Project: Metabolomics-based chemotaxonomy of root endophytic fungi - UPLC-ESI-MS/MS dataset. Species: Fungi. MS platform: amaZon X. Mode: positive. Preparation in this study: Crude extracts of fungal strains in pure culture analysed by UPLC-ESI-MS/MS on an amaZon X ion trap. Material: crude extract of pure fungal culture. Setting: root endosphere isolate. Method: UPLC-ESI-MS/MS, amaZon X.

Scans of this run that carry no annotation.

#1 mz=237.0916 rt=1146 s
#mz|INTENSITY
118.0524|10000
194.9659|1970
108.0201|1677
176.8712|692
206.8644|514
195.1811|388
218.1258|378

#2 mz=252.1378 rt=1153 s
#mz|INTENSITY
192.0539|10000
178.0872|9580
206.0464|5786
232.0506|2617
163.9943|1920
168.1781|1719
179.0846|1586
205.0812|1220
233.9591|1084
232.9344|942
115.9279|836
165.1155|760
159.9907|623
232.1455|603
233.1886|522
139.1145|493
109.0821|474
116.1271|473

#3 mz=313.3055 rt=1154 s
#mz|INTENSITY
257.1876|10000
195.0221|7837
205.1156|6797
293.9251|4514
123.1028|4006
280.0843|3262
250.0219|2993
283.8034|2451
245.1462|2339
293.3273|2281
125.1128|2196
214.9901|2135
112.9622|2063
229.2097|1942
239.1777|1846
172.0522|1757
289.0553|1685
286.2726|1643
295.9593|1636
111.1152|1584
284.0323|1459
291.8420|1240
212.9898|1215
275.2714|1185
252.1145|1133
294.1669|983
138.9593|965
159.1786|930

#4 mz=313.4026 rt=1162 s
#mz|INTENSITY
137.1228|10000
271.1780|8804
304.7408|6606
192.1781|6440
125.1218|6416
267.1466|5967
276.7406|5889
199.8345|5420
115.1470|5068
165.0529|4785
258.0532|4692
294.8032|4404
291.7397|4365
263.2092|4202
109.1494|3992
300.7096|3921
258.3168|3840
265.9509|3779
288.8977|3611
193.1464|3569
309.3034|3511
296.3116|3306
149.1449|3291
257.2128|2910
292.8027|2832
238.9587|2517
284.2093|2334
183.8030|1974
